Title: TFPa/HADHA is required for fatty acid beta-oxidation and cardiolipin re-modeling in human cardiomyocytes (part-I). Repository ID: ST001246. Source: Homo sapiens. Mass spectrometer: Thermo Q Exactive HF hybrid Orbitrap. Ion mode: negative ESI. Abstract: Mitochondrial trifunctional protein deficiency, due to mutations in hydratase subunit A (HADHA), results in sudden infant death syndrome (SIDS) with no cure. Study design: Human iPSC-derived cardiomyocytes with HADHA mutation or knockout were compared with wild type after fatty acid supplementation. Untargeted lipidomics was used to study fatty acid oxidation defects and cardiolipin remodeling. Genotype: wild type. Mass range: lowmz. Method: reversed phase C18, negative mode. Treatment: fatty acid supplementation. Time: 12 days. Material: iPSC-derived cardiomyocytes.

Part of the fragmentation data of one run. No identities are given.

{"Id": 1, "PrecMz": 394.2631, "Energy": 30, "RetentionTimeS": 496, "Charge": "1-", "ions": {"72.432": 57, "87.556": 77, "177.833": 64, "190.216": 71, "220.729": 100}}

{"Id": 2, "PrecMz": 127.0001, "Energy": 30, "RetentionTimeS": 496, "ions": {"70.820": 90, "80.362": 93, "109.075": 100, "112.405": 97}}

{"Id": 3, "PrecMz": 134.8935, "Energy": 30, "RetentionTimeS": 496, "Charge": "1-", "ions": {"132.215": 1, "134.894": 100}}

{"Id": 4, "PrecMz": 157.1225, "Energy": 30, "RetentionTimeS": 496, "ions": {"74.968": 1, "75.007": 4, "89.013": 2, "91.029": 1, "93.053": 2, "98.938": 31, "113.925": 100, "114.932": 2, "116.024": 1, "130.040": 5, "157.122": 61}}

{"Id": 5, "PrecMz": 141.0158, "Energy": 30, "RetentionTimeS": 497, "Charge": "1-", "ions": {"70.946": 71, "72.045": 71, "73.053": 75, "74.014": 80, "75.885": 84, "77.026": 80, "79.094": 81, "91.880": 86, "108.126": 100, "118.959": 94, "119.877": 91, "125.158": 83, "128.962": 93, "130.066": 99, "130.131": 76}}

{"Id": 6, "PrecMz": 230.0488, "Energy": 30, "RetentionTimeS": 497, "ions": {"81.067": 24, "95.782": 22, "97.222": 23, "156.214": 25, "157.991": 29, "175.154": 22, "185.448": 24, "217.552": 35, "217.574": 100}}

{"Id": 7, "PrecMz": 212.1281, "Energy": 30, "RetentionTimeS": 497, "ions": {"92.049": 28, "134.027": 7, "136.042": 21, "141.001": 29, "146.096": 43, "148.112": 100, "156.012": 22}}

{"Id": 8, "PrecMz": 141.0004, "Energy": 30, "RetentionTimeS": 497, "ions": {"98.954": 94, "99.005": 100, "114.009": 73, "115.920": 66}}

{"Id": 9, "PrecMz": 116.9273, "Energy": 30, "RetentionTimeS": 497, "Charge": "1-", "ions": {"90.008": 2, "99.925": 22, "116.927": 100}}

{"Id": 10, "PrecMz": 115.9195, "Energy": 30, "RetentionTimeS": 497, "ions": {"74.930": 10, "89.013": 51, "99.925": 18, "115.920": 100}}

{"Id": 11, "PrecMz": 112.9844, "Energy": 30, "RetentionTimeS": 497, "ions": {"94.172": 100, "104.785": 96}}

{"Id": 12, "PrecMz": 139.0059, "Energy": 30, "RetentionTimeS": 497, "ions": {"78.021": 3, "96.959": 100, "113.881": 3, "139.006": 40}}

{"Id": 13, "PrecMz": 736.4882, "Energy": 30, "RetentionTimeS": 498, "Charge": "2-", "ions": {"78.958": 2, "152.995": 12, "218.741": 2, "279.233": 100, "280.237": 8, "305.249": 34, "306.254": 2, "415.226": 15, "441.242": 2, "592.364": 1, "605.371": 2, "1193.753": 2}}

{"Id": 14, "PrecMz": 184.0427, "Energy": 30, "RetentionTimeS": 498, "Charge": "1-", "ions": {"76.969": 5, "94.979": 3, "157.051": 1, "166.032": 12, "182.027": 1, "184.043": 100}}

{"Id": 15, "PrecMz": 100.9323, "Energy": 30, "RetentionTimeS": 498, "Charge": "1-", "ions": {"89.008": 1, "100.932": 100}}

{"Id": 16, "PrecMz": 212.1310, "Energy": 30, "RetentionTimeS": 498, "ions": {"92.049": 30, "134.027": 7, "136.042": 21, "141.000": 34, "146.096": 43, "148.112": 100, "156.011": 19}}

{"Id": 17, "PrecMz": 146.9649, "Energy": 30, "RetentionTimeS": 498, "ions": {"70.916": 90, "97.536": 85, "104.063": 100, "124.409": 93, "137.779": 91}}

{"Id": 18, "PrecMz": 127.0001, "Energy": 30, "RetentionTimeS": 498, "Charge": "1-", "ions": {"85.016": 87, "97.143": 100, "113.965": 89}}

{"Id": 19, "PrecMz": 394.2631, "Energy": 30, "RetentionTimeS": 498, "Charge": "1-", "ions": {"75.309": 27, "99.818": 29, "112.152": 26, "217.575": 100, "232.707": 23, "245.059": 23}}

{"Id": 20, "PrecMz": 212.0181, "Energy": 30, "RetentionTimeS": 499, "ions": {"92.049": 30, "134.027": 7, "136.043": 20, "141.000": 28, "146.097": 43, "148.112": 100, "156.011": 21}}

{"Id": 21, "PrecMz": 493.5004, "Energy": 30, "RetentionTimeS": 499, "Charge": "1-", "ions": {"70.092": 1, "170.206": 1, "280.241": 1, "493.499": 100}}

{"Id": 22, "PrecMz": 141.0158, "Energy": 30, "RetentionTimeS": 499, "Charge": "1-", "ions": {"73.851": 85, "87.405": 87, "110.495": 100, "127.026": 100}}

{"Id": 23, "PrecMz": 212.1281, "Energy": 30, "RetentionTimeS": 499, "ions": {"92.049": 28, "136.043": 24, "141.001": 31, "146.096": 45, "148.112": 100, "156.012": 23}}

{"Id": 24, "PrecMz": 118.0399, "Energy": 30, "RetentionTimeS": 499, "ions": {"91.029": 52, "100.925": 12, "118.040": 100}}

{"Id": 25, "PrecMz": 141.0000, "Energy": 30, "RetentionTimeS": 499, "ions": {"141.019": 100}}

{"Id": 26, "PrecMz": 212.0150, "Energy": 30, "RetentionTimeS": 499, "ions": {"92.049": 29, "134.027": 6, "136.043": 21, "141.001": 28, "146.097": 46, "148.112": 100, "156.011": 19}}

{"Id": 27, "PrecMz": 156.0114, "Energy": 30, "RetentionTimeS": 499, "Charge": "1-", "ions": {"78.972": 2, "79.943": 1, "79.980": 1, "88.003": 2, "92.049": 42, "129.045": 3, "156.012": 100}}

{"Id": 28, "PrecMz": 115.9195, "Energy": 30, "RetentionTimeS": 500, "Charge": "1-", "ions": {"89.013": 48, "99.925": 16, "115.920": 100}}

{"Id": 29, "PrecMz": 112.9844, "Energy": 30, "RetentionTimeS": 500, "ions": {"76.803": 87, "105.597": 100}}

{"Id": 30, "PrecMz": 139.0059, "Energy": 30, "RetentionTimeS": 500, "ions": {"96.959": 100, "110.632": 5, "139.006": 36}}

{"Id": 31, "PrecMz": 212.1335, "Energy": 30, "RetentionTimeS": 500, "ions": {"92.049": 29, "134.027": 6, "136.042": 20, "141.000": 30, "146.097": 42, "148.112": 100, "156.011": 21}}

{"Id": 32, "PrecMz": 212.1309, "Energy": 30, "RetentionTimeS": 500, "ions": {"92.049": 26, "134.027": 6, "136.043": 23, "141.000": 29, "146.096": 41, "148.112": 100, "156.011": 18}}

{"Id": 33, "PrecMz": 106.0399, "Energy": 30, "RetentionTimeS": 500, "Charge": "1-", "ions": {"72.714": 3, "96.391": 3, "103.862": 3, "106.040": 100}}

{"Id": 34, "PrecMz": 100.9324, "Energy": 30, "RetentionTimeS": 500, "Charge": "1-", "ions": {"98.027": 1, "100.932": 100}}

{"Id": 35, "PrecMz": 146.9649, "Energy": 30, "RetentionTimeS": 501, "ions": {"78.819": 99, "128.411": 100}}

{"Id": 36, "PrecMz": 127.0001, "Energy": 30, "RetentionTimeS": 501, "ions": {"83.874": 97, "99.330": 100}}

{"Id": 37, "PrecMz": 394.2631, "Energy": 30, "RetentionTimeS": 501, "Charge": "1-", "ions": {"217.987": 83, "218.007": 100, "331.186": 60, "334.386": 69, "368.084": 60}}

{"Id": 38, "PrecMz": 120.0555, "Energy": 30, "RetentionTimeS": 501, "ions": {"85.022": 6, "103.380": 6, "120.056": 100}}

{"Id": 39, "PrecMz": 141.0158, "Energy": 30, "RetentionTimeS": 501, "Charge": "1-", "ions": {"89.594": 94, "94.837": 100, "120.475": 91, "130.085": 97}}

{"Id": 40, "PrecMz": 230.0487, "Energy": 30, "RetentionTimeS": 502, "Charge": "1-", "ions": {"85.604": 49, "99.050": 56, "215.648": 86, "215.671": 100}}

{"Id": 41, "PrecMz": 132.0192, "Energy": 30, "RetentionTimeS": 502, "ions": {"77.013": 88, "91.029": 100, "132.019": 58}}

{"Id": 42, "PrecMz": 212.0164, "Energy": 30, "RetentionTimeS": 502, "ions": {"92.049": 29, "134.027": 6, "136.043": 23, "141.000": 30, "146.096": 48, "148.112": 100, "156.012": 23}}

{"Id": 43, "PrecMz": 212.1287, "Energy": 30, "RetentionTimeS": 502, "ions": {"92.049": 29, "136.043": 23, "141.000": 30, "146.097": 40, "148.112": 100, "156.011": 20}}

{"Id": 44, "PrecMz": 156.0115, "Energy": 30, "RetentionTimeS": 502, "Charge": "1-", "ions": {"78.972": 1, "88.003": 1, "92.049": 43, "119.956": 1, "129.045": 3, "145.905": 1, "156.012": 100}}

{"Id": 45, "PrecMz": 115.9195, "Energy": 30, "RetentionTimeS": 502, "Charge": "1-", "ions": {"89.013": 36, "99.925": 13, "108.983": 6, "115.919": 100}}

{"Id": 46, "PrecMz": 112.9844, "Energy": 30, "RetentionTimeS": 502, "ions": {"78.104": 78, "83.501": 76, "86.780": 81, "90.312": 100}}

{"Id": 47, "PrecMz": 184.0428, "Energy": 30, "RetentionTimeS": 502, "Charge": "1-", "ions": {"70.949": 1, "76.969": 6, "94.979": 3, "105.030": 1, "166.032": 15, "182.028": 1, "184.043": 100}}

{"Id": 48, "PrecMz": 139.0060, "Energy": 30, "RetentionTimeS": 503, "ions": {"74.427": 4, "96.959": 100, "139.006": 41}}

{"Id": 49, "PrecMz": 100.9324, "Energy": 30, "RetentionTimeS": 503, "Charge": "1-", "ions": {"83.929": 1, "100.932": 100}}

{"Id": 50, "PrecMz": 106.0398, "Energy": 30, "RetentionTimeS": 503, "ions": {"79.029": 4, "106.040": 100}}

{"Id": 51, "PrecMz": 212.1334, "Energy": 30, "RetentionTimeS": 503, "ions": {"92.049": 28, "134.027": 6, "136.043": 24, "141.000": 31, "146.096": 45, "148.112": 100, "156.012": 25, "212.137": 7}}

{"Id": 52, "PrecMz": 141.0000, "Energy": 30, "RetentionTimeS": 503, "ions": {"76.595": 97, "78.103": 100, "83.852": 90}}

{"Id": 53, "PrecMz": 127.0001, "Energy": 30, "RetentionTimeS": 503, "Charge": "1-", "ions": {"72.929": 100}}

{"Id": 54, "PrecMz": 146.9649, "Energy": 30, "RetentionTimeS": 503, "ions": {"79.126": 100}}

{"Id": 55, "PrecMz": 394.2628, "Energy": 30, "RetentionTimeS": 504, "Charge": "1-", "ions": {"84.880": 83, "214.996": 79, "235.077": 80, "326.190": 100}}

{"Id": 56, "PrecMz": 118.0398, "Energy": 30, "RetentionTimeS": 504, "ions": {"91.029": 44, "118.040": 100}}

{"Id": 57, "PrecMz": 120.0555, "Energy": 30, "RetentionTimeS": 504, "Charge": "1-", "ions": {"81.929": 6, "120.055": 100}}

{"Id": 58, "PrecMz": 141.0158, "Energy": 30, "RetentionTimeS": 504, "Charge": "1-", "ions": {"76.468": 93, "100.604": 100, "141.019": 94}}

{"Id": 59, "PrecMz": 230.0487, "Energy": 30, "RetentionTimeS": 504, "ions": {"78.035": 70, "95.046": 78, "184.043": 100, "191.020": 90}}

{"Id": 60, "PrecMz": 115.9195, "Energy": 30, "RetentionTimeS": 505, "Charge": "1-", "ions": {"89.013": 34, "99.925": 14, "115.920": 100}}
